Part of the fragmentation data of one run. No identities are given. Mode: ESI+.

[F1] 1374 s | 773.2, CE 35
dominant (over 50%)	465.0
intermediate (10 to 50%)	626.9,303.1,611.0,449.1
minor (up to 10%)	345.2,413.2

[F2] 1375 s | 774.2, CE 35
dominant (over 50%)	466.0,465.0,628.1
intermediate (10 to 50%)	303.1,612.0,304.2,627.1,611.1,756.2
minor (up to 10%)	450.1,449.1,448.3,557.7,345.1,755.2,346.1,492.3,570.4

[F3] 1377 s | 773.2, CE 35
dominant (over 50%)	465.1
intermediate (10 to 50%)	627.0,303.1,610.9
minor (up to 10%)	449.2,345.2

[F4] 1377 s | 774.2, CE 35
dominant (over 50%)	466.1,465.1,628.0,612.0
intermediate (10 to 50%)	303.1,304.1,611.0,626.9
minor (up to 10%)	450.2,449.2,414.3,755.7,756.3,345.2,593.9,448.5,609.3,346.2

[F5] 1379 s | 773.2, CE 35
dominant (over 50%)	465.1
intermediate (10 to 50%)	626.9,303.1,610.9
minor (up to 10%)	449.1,345.2

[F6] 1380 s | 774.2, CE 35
dominant (over 50%)	466.2,465.0,628.1
intermediate (10 to 50%)	612.0,303.1,304.2,627.0,450.2
minor (up to 10%)	449.1,610.9,756.2,370.1,414.0,738.4,345.2,346.0,610.1,328.1

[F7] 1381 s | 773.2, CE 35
dominant (over 50%)	465.1
intermediate (10 to 50%)	626.9,303.1,610.9
minor (up to 10%)	449.1,755.1,413.1

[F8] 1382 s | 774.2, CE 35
dominant (over 50%)	466.0,628.1,465.1
intermediate (10 to 50%)	612.0,304.2,303.1,626.9,756.2,611.2,450.1
minor (up to 10%)	449.3,737.9,610.1,414.3,727.3,730.1,448.3,687.3

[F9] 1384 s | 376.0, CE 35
dominant (over 50%)	308.0

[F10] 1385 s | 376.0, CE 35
dominant (over 50%)	307.9
minor (up to 10%)	196.9

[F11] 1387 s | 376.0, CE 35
dominant (over 50%)	308.0
minor (up to 10%)	197.0

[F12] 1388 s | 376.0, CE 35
dominant (over 50%)	308.0
minor (up to 10%)	197.0

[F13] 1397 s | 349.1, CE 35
dominant (over 50%)	185.1,187.1
minor (up to 10%)	331.2,288.9

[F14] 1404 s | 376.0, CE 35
dominant (over 50%)	307.9

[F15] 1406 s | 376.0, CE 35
dominant (over 50%)	307.9

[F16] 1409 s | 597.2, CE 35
dominant (over 50%)	561.0,459.1
intermediate (10 to 50%)	578.9,553.1,525.1,543.1,477.1,509.3
minor (up to 10%)	435.2,387.1,579.5,483.2,513.2,339.1,524.5,271.0,512.3,507.0

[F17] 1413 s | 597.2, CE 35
dominant (over 50%)	553.1,579.0,387.1,561.0,434.9,509.3,369.1,459.0
intermediate (10 to 50%)	525.0,543.1,535.3,385.1,477.0,517.8,512.2,521.1,447.1,443.2

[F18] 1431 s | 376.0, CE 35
dominant (over 50%)	308.0

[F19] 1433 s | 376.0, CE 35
dominant (over 50%)	308.0

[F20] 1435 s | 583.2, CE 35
dominant (over 50%)	565.0,547.1
intermediate (10 to 50%)	510.8,492.2,396.2,379.0,550.5,529.0,539.2
minor (up to 10%)	521.3,469.0,538.1,462.8,555.4,445.0,225.0,583.3,474.8

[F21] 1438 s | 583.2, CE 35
dominant (over 50%)	565.2,547.3
intermediate (10 to 50%)	521.2,379.2,539.2,421.3,420.7,396.2
minor (up to 10%)	445.0,510.6,240.0,373.2,469.3,533.6,522.7,457.3,263.4,553.1

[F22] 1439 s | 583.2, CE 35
dominant (over 50%)	565.2,547.2
intermediate (10 to 50%)	529.0
minor (up to 10%)	475.2,521.3,511.1,463.1,445.0,421.4,548.9,539.4,477.2,411.1,566.4,331.3,523.1,533.4

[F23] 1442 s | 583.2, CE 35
dominant (over 50%)	565.1,547.1
intermediate (10 to 50%)	421.3,521.2,539.2,551.5,523.1,335.2,492.3,379.2
minor (up to 10%)	529.0,566.3,419.1,540.3,537.2,533.8,396.3,481.6

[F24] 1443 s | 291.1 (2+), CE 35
dominant (over 50%)	139.0,123.1
intermediate (10 to 50%)	165.0,273.1,151.0
minor (up to 10%)	147.1,245.1,227.2,169.1

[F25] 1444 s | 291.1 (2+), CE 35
dominant (over 50%)	123.1,139.1
intermediate (10 to 50%)	165.1,273.1,151.1
minor (up to 10%)	147.1,245.1,227.2,169.1

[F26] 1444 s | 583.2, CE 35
dominant (over 50%)	565.1,547.1
intermediate (10 to 50%)	421.2,521.1,396.3,379.1,509.2
minor (up to 10%)	539.7,529.2,533.2,566.5,538.8,511.1,457.2,335.4,537.2,492.2,466.4

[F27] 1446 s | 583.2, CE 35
dominant (over 50%)	565.3,421.1
intermediate (10 to 50%)	547.1,521.2,379.2,528.9,564.6,403.0,396.3,492.3
minor (up to 10%)	445.1,428.9,457.0,539.1,399.0,447.4,365.2,463.1

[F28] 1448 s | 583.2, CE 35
dominant (over 50%)	565.1,547.1
intermediate (10 to 50%)	521.3,421.3,539.4,379.2,529.2,457.3,335.3,401.3,533.2
minor (up to 10%)	537.3,564.1,511.2,393.3,452.2,317.3,445.4

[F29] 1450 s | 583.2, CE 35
dominant (over 50%)	565.2
intermediate (10 to 50%)	547.2,521.2,421.2,539.2,574.0,443.2
minor (up to 10%)	555.4,461.1,463.1,519.6,499.1,546.6,445.1,403.1,368.1,509.4,396.2

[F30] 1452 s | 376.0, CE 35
dominant (over 50%)	308.0

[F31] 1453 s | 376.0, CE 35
dominant (over 50%)	307.9

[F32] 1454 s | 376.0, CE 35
dominant (over 50%)	308.0

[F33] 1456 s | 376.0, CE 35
dominant (over 50%)	308.0

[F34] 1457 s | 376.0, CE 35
dominant (over 50%)	308.0

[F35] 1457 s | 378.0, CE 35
dominant (over 50%)	310.0

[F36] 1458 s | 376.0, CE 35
dominant (over 50%)	308.0

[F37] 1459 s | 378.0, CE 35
dominant (over 50%)	310.0

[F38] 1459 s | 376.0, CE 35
dominant (over 50%)	308.0

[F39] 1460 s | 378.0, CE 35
dominant (over 50%)	310.0

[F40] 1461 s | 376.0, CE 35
dominant (over 50%)	308.0

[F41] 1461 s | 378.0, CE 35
dominant (over 50%)	310.0

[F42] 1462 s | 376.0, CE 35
dominant (over 50%)	308.0

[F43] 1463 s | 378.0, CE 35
dominant (over 50%)	310.0

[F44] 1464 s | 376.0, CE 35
dominant (over 50%)	308.0

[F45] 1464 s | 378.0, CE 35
dominant (over 50%)	310.0

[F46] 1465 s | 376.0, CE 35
dominant (over 50%)	308.0

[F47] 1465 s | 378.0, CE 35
dominant (over 50%)	310.0

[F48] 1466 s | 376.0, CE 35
dominant (over 50%)	308.0

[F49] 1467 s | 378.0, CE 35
dominant (over 50%)	310.0

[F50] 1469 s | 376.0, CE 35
dominant (over 50%)	308.0

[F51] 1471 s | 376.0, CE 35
dominant (over 50%)	308.0

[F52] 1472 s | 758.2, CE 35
dominant (over 50%)	449.1,611.0,287.1
intermediate (10 to 50%)	595.0,433.1
minor (up to 10%)	739.1,329.2,397.2,577.2

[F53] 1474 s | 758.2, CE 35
dominant (over 50%)	449.0,287.1,610.9
intermediate (10 to 50%)	595.0,433.1
minor (up to 10%)	450.0,612.0,739.1,596.1,288.1,397.3,329.2

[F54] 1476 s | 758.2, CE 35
dominant (over 50%)	449.0,287.1,611.0
intermediate (10 to 50%)	595.0,450.1,612.0,433.1,596.0
minor (up to 10%)	288.1,739.1,401.2,397.1,740.1,577.2,721.2,329.2,434.2,475.0

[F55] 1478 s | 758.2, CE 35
dominant (over 50%)	450.1,287.1,449.1,612.0,596.2
intermediate (10 to 50%)	288.1,740.2,611.1,595.3
minor (up to 10%)	434.2,433.3,594.6,398.2,330.3,329.2,722.2,742.4,577.1

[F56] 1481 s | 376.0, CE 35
dominant (over 50%)	307.9

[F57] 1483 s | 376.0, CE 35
dominant (over 50%)	308.0

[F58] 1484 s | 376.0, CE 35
dominant (over 50%)	308.0

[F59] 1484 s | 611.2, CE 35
dominant (over 50%)	449.2
intermediate (10 to 50%)	398.2,287.1,448.3,397.2,578.3
minor (up to 10%)	450.2,399.3,366.2,195.1,437.2,369.3,436.3,236.2,579.3,365.2,593.2,368.2

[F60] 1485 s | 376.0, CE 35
dominant (over 50%)	308.0

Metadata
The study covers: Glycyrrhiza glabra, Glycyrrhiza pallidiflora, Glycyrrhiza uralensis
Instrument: LTQ-FT (Thermo Fisher Scientific)
Run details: organism: Glycyrrhiza pallidiflora; tissue: leaf; isolate: KDRI2022_SE34_GP0001
Study: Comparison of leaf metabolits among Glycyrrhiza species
